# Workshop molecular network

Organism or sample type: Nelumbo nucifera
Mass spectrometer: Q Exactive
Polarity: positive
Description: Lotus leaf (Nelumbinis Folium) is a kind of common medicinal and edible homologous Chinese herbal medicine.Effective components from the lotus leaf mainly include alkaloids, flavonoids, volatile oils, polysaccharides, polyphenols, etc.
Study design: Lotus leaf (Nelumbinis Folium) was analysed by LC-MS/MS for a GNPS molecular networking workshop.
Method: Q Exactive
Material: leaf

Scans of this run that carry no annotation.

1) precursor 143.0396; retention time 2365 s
- minor: 121.9661,102.0132,84.9601,78.9976,60.9871,56.9655
- major: 120.0235,88.0235,79.0183,70.0131

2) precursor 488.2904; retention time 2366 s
- minor: 393.0851,337.0222,271.1261,252.1125,220.1772,105.0700,100.1123
- major: 270.1230,219.1739

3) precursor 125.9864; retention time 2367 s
- minor: 124.0392,102.9705,90.0199,84.0155,83.0132,72.0095,60.9583,56.9654
- major: 84.9601,81.0147

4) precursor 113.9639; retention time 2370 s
- minor: 91.9999,89.0020,82.9948,81.9963,80.0348,72.9376,72.0284,62.0243
- major: 91.0015,71.0296

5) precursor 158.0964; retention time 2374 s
- minor: 133.9746,128.9507,125.0024,116.9616,106.9921,74.9380,56.9655
- major: 158.0961,117.9596,115.9641

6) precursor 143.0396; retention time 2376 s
- minor: 121.9661,102.0132,84.9601,78.9976,60.9871,56.9655
- major: 120.0235,88.0235,79.0183,70.0131

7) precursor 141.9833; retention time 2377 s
- minor: 102.0132,97.0079,78.9976,61.0078,60.9871,56.9655
- major: 120.0236,88.0235,79.0183,70.0131

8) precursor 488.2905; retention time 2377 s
- minor: 393.0844,337.0234,271.1262,252.1127,220.1774,212.1188,105.0701,100.1124
- major: 270.1231,219.1739

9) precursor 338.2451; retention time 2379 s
- minor: 257.2661,138.0492,119.9937,102.0914,88.0759,88.0218,84.9599,81.0700,57.0705
- major: 256.2629

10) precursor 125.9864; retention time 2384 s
- minor: 124.0392,102.9704,90.0200,83.0132,81.0703,72.0096,60.9584,56.9655
- major: 84.9601,81.0148

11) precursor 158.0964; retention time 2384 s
- minor: 133.9745,128.9507,116.9615,106.9921,74.9380,56.9655
- major: 158.0961,125.0024,117.9595,115.9641

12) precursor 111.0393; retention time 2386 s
- minor: 98.0075,97.0098,96.0094,89.0021,77.9992,71.0610,69.0705,56.9655
- major: 88.0046,87.0044

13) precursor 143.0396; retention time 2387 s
- minor: 121.9661,102.0132,97.0078,84.9601,78.9976,56.9655
- major: 120.0235,88.0235,79.0183,70.0131

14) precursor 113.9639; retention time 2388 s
- minor: 91.9999,89.0020,82.9946,81.9963,80.0348,72.9376,72.0284,62.0244
- major: 91.0014,71.0296

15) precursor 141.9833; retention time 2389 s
- minor: 102.0132,97.0078,78.9975,61.0078,60.9870,56.9654
- major: 120.0235,88.0234,79.0183,70.0131

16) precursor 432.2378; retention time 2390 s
- minor: 430.2844,221.1806,213.1210,105.0700
- major: 220.1772,219.1739,212.1177

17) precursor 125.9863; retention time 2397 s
- minor: 124.0390,102.9705,90.0200,84.0155,83.0132,72.0096,60.9583,56.9655
- major: 84.9601,81.0147

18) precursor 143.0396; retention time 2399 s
- minor: 121.9661,102.0132,84.9600,78.9975,60.9871,56.9654
- major: 120.0235,88.0234,79.0183,70.0131

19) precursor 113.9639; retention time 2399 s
- minor: 91.9998,89.0017,82.9947,81.9962,80.0348,72.9376,72.0284,62.0243
- major: 91.0014,71.0296

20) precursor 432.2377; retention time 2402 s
- minor: 430.2845,221.1803,213.1210,105.0700
- major: 220.1772,219.1738,212.1177

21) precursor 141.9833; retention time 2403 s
- minor: 102.0132,97.0078,78.9976,61.0078,60.9871,56.9655
- major: 120.0235,88.0235,79.0183,70.0131

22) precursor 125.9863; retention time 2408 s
- minor: 102.9704,92.0184,90.0199,84.0155,83.0132,72.0095,60.9583,56.9654
- major: 84.9601,81.0147

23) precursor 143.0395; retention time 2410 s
- minor: 121.9660,102.0132,84.9600,78.9976,61.0078,56.9654
- major: 120.0235,88.0235,79.0183,70.0131

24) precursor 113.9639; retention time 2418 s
- minor: 91.9999,89.0021,82.9947,81.9963,80.0348,72.9376,72.0284,62.0244
- major: 91.0014,71.0296

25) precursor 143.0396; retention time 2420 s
- minor: 121.9661,102.0132,84.9601,78.9975,60.9871,56.9654
- major: 120.0236,88.0235,79.0183,70.0131

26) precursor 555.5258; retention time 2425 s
- minor: 555.5273,283.2626,281.2628,256.2628,133.0855,89.0599
- major: 282.2593

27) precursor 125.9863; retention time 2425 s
- minor: 124.0391,102.9704,90.0199,83.0131,81.0702,72.0095,60.9583,56.9654
- major: 84.9601,81.0147

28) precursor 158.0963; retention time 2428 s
- minor: 133.9744,128.9506,116.9615,106.9921
- major: 158.0960,125.0024,117.9595,115.9641,74.9380,56.9655

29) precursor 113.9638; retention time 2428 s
- minor: 91.9998,89.0020,82.9947,81.9962,80.0348,72.9376,72.0283,62.0244
- major: 91.0014,71.0296

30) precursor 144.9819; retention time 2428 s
- minor: 122.0191,121.9661,97.0078,84.9600,81.0147,56.9654
- major: 120.0235,88.0235,79.0183,70.0131

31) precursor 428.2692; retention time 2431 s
- minor: 428.2685
- major: 219.1736,212.1176

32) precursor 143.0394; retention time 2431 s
- minor: 121.9660,102.0131,84.9600,78.9976,61.0079,56.9654
- major: 120.0235,88.0234,79.0183,70.0131

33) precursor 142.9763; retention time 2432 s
- minor: 102.0132,97.0078,84.9601,78.9975,60.9871,56.9654
- major: 120.0235,88.0235,79.0183,70.0131

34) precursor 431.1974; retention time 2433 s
- minor: 431.1970,220.1771,213.1210
- major: 219.1738,212.1177

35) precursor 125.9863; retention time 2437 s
- minor: 124.0392,102.9705,90.0199,83.0132,81.0703,72.0095,60.9583,56.9655
- major: 84.9601,81.0147

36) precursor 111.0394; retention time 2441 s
- minor: 100.0112,98.0075,97.0098,96.0096,89.0020,77.9992,71.0609,56.9655
- major: 88.0046,87.0044

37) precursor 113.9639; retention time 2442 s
- minor: 91.9999,89.0020,82.9947,81.9963,80.0348,72.9376,72.0284,62.0244
- major: 91.0015,71.0296

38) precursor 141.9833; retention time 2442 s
- minor: 116.9719,102.0132,78.9977,61.0078,60.9871,56.9654
- major: 120.0235,88.0235,79.0183,70.0131

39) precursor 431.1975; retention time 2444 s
- minor: 431.1972,220.1772,213.1211
- major: 219.1738,212.1177

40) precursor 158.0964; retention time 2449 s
- minor: 133.9745,125.0024,116.9616,106.9921,76.9334,56.9655
- major: 158.0961,117.9595,115.9641,74.9380

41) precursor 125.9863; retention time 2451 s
- minor: 102.9704,92.0182,90.0199,84.0154,83.0132,81.0703,72.0095,60.9583
- major: 84.9601,81.0147

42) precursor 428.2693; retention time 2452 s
- minor: 428.2685
- major: 219.1737,212.1176

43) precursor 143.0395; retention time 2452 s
- minor: 121.9661,102.0132,84.9600,78.9975,60.9871,56.9654
- major: 120.0235,88.0235,79.0183,70.0131

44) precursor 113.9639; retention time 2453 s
- minor: 91.9999,89.0020,82.9947,81.9962,80.0348,72.9376,72.0284,62.0244
- major: 91.0015,71.0296

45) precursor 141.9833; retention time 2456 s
- minor: 102.0132,86.0261,78.9976,61.0078,60.9871,56.9654
- major: 120.0235,88.0235,79.0183,70.0131

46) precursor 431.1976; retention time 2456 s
- minor: 431.1980,220.1772,213.1210
- major: 219.1738,212.1177

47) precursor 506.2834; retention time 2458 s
- minor: 346.1862,344.1748,288.1476,226.1222,219.1735,213.1217,134.0724,105.0702
- major: 345.1822,212.1179

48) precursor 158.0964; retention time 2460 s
- minor: 133.9744,125.0024,116.9616,106.9921,76.9334,74.9380,56.9655
- major: 158.0960,117.9595,115.9641

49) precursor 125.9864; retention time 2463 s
- minor: 124.0393,102.9704,90.0199,83.0132,81.0704,72.0096,60.9583,56.9655
- major: 84.9601,81.0147

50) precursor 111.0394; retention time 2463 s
- minor: 98.0075,97.0098,96.0095,89.0020,77.9992,71.0609,69.0704,56.9655
- major: 88.0046,87.0044

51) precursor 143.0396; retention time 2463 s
- minor: 121.9661,102.0132,84.9601,78.9975,60.9871,56.9654
- major: 120.0235,88.0235,79.0183,70.0131

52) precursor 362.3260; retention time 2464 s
- minor: 301.2923,256.2632,146.1173,132.1018,109.1012,95.0856,89.0600,70.0658
- major: 362.3257,300.2890

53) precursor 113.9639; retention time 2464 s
- minor: 91.9999,89.0022,82.9946,81.9963,80.0348,72.9376,72.0284,62.0244
- major: 91.0015,71.0296

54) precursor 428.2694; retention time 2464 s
- minor: 428.2686
- major: 219.1737,212.1177

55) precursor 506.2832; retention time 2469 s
- minor: 346.1859,344.1743,288.1481,226.1219,219.1737,213.1211,134.0727,105.0698
- major: 345.1823,212.1177

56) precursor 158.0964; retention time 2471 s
- minor: 133.9745,128.9506,125.0025,116.9615,106.9921,56.9655
- major: 158.0961,117.9595,115.9641,74.9380

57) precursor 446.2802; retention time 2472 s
- minor: 446.2778,219.1741,195.0912,179.1062,178.1228,105.0699
- major: 429.2724,428.2690,233.1530,212.1175

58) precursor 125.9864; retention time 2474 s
- minor: 102.9705,90.0199,84.0155,83.0132,81.0703,72.0096,60.9583,56.9655
- major: 84.9601,81.0148

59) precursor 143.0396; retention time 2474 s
- minor: 121.9660,102.0131,84.9600,78.9976,60.9871,56.9654
- major: 120.0235,88.0234,79.0183,70.0131

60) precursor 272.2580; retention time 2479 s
- minor: 272.2578,255.2507,186.2216
- major: 270.3147,254.2471

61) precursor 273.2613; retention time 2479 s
- minor: 273.2613,256.2590,255.2505,100.0759,86.0603
- major: 271.3182,254.2471

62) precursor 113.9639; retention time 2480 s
- minor: 91.9999,89.0020,82.9948,81.9963,80.0348,72.9377,72.0284,62.0244
- major: 91.0015,71.0296

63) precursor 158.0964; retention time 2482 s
- minor: 133.9745,125.0024,116.9615,106.9921,76.9334,56.9655
- major: 158.0961,117.9595,115.9641,74.9380

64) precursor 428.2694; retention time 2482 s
- minor: 428.2687
- major: 219.1737,212.1176

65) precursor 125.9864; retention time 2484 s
- minor: 124.0393,102.9705,90.0200,83.0132,81.0702,72.0096,60.9583,56.9655
- major: 84.9601,81.0147

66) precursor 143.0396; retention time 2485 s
- minor: 121.9662,102.0132,84.9601,78.9977,61.0079,56.9655
- major: 120.0236,88.0235,79.0183,70.0131

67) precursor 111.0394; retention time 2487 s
- minor: 98.0076,97.0098,96.0096,89.0019,77.9992,71.0610,69.0705,56.9655
- major: 88.0046,87.0044

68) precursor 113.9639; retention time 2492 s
- minor: 91.9999,89.0020,82.9947,81.9962,80.0348,72.9376,72.0284,62.0244
- major: 91.0014,71.0296

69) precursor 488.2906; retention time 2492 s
- minor: 271.1259,268.1446,252.1131,220.1774,219.1524,212.1177,102.0915,100.1123
- major: 270.1232,219.1739

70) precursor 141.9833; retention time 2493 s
- minor: 118.9673,102.0132,78.9977,61.0078,60.9870,56.9654
- major: 120.0235,88.0235,79.0183,70.0131

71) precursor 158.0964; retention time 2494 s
- minor: 133.9746,125.0025,116.9616,106.9921,76.9334,56.9654
- major: 158.0961,117.9595,115.9641,74.9380

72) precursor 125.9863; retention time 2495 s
- minor: 124.0392,102.9704,90.0199,83.0133,81.0703,72.0096,60.9583,56.9655
- major: 84.9601,81.0147

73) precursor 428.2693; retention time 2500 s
- minor: 428.2686
- major: 219.1737,212.1176

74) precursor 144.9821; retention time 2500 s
- minor: 122.0191,84.9601,81.0147,73.0289,56.9655
- major: 121.9661,120.0235,88.0235,79.0183,70.0131

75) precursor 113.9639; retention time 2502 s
- minor: 91.9999,89.0020,82.9947,81.9963,80.0348,72.9377,72.0284,62.0244
- major: 91.0015,71.0296

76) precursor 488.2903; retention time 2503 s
- minor: 271.1263,252.1126,220.1773
- major: 270.1232,219.1740

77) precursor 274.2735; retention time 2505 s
- minor: 254.2470,188.2285,173.1323,119.0491,57.0706
- major: 274.2733,272.3217

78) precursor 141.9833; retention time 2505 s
- minor: 116.9719,102.0132,78.9977,61.0079,60.9871,56.9654
- major: 120.0235,88.0235,79.0183,70.0131

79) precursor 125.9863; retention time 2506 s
- minor: 124.0394,102.9705,90.0200,83.0132,81.0704,72.0096,60.9583,56.9655
- major: 84.9601,81.0148

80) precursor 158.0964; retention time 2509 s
- minor: 133.9745,125.0024,116.9615,106.9921,76.9334,56.9655
- major: 158.0961,117.9595,115.9641,74.9380

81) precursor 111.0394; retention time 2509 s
- minor: 98.0074,97.0098,96.0094,89.0019,77.9993,71.0609,69.0705,56.9655
- major: 88.0046,87.0044

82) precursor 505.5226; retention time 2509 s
- minor: 345.1811,344.1746,288.1487,271.3188,220.1773,212.1178,200.2370,105.0703
- major: 270.3149,219.1739

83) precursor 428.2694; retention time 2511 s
- minor: 428.2686
- major: 219.1736,212.1176

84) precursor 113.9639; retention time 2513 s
- minor: 91.9999,89.0021,82.9947,81.9963,80.0348,72.9376,72.0284,62.0244
- major: 91.0015,71.0296

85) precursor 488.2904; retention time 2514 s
- minor: 271.1263,256.2628,252.1128,220.1773,212.1176
- major: 270.1231,219.1739

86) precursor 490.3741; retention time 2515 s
- minor: 490.3730,271.1261,270.1230,261.1330,257.2664,220.1772,212.1176,155.0699
- major: 256.2629,219.1739

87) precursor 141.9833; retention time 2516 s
- minor: 118.9674,116.9720,102.0132,78.9976,61.0079,56.9655
- major: 120.0235,88.0235,79.0183,70.0131

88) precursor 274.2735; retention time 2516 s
- minor: 274.2735,235.1688,208.9548,147.1165,133.1009,119.0858,105.0701,57.0705
- major: 272.3217

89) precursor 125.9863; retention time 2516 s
- minor: 124.0394,102.9706,92.0185,90.0199,83.0133,81.0704,72.0096,60.9583
- major: 84.9601,81.0148

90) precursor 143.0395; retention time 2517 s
- minor: 122.0191,121.9662,102.0132,84.9601,61.0078,56.9655
- major: 120.0236,88.0235,79.0183,70.0131

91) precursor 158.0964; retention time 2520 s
- minor: 133.9744,125.0024,116.9616,106.9921,76.9334,56.9655
- major: 158.0961,117.9595,115.9641,74.9380

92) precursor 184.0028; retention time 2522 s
- minor: 141.9829,141.9583,119.9605,118.9673,114.9563,113.9637,106.0370,101.9501,84.9601
- major: 105.0337

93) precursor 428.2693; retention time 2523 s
- minor: 428.2684
- major: 219.1736,212.1176

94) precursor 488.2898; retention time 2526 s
- minor: 271.1263,268.1443,256.2626,252.1131,220.1772,212.1179,105.0700,100.1122
- major: 270.1230,219.1738

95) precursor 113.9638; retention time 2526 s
- minor: 91.9999,89.0020,82.9947,81.9963,80.0348,72.9376,72.0284,62.0244
- major: 91.0015,71.0296

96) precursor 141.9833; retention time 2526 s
- minor: 120.0235,118.9673,116.9720,102.0132,78.9976,61.0078,56.9654
- major: 88.0235,79.0183,70.0131

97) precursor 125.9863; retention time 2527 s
- minor: 124.0393,102.9705,90.0200,83.0132,81.0703,72.0095,60.9583,56.9655
- major: 84.9601,81.0147

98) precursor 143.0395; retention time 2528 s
- minor: 122.0191,121.9661,102.0132,84.9601,78.9975,56.9654
- major: 120.0235,88.0235,79.0183,70.0131

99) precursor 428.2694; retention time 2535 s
- minor: 428.2684
- major: 219.1735,212.1175

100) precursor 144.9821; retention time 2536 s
- minor: 84.9600,81.0147,73.0289,56.9655
- major: 122.0192,121.9661,120.0236,88.0235,79.0183,70.0131

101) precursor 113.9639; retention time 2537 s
- minor: 91.9999,89.0020,82.9947,81.9963,80.0348,72.9377,72.0284,62.0244
- major: 91.0015,71.0296

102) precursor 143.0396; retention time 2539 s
- minor: 121.9661,102.0132,84.9600,78.9976,61.0078,56.9654
- major: 120.0235,88.0235,79.0183,70.0131

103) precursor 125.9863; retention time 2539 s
- minor: 124.0392,102.9705,90.0200,83.0133,81.0704,72.0095,60.9584,56.9655
- major: 84.9601,81.0147

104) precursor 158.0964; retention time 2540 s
- minor: 133.9745,125.0025,116.9615,106.9921,76.9334,56.9655
- major: 158.0961,117.9595,115.9641,74.9380

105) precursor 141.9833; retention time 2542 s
- minor: 118.9674,116.9719,102.0132,78.9975,61.0078,56.9654
- major: 120.0235,88.0235,79.0183,70.0131

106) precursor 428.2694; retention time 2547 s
- minor: 428.2682
- major: 219.1734,212.1174

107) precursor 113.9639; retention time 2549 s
- minor: 91.9999,89.0020,82.9947,81.9963,80.0348,72.9376,72.0284,62.0244
- major: 91.0014,71.0296

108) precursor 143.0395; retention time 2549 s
- minor: 122.0192,121.9661,120.0235,102.0132,84.9601,61.0078,56.9654
- major: 88.0235,79.0183,70.0131

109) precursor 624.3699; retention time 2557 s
- minor: 407.2029,406.2017,314.1483,313.1438,288.1480,220.1770,219.1524,213.1202
- major: 219.1740,212.1178

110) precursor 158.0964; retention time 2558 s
- minor: 133.9745,125.0025,116.9615,106.9921,76.9334,74.9380,56.9655
- major: 158.0961,117.9595,115.9641

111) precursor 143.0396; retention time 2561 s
- minor: 122.0192,121.9661,118.9674,102.0132,84.9601,56.9655
- major: 120.0236,88.0235,79.0183,70.0131

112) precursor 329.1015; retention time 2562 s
- minor: 314.0765,313.0700,212.1178,191.0701,175.0151,174.9922,88.0219,57.0706
- major: 329.1013,98.9845

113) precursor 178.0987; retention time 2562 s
- minor: 161.0958,155.9746,151.1116,137.0959,133.1010,128.9506,121.1013,116.0020
- major: 97.9916,56.9655

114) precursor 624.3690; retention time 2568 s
- minor: 407.2054,406.2012,314.1469,313.1440,288.1484,220.1776,219.1522,213.1208
- major: 219.1740,212.1179

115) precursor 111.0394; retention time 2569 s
- minor: 98.0073,97.0098,96.0096,89.0020,77.9993,71.0610
- major: 88.0046,87.0044,69.0704,55.0549

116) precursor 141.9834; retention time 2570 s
- minor: 120.0236,118.9674,116.9719,102.0132,86.0261,61.0079,56.9655
- major: 88.0235,79.0183,70.0131

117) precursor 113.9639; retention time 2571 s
- minor: 91.9999,89.0021,81.9963,80.0349,72.9377,72.0284,69.0705,62.0244
- major: 91.0015,71.0296

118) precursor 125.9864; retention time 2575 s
- minor: 109.1013,102.9705,90.0200,83.0133,81.0703,72.0095,60.9583,56.9655
- major: 84.9601,81.0147
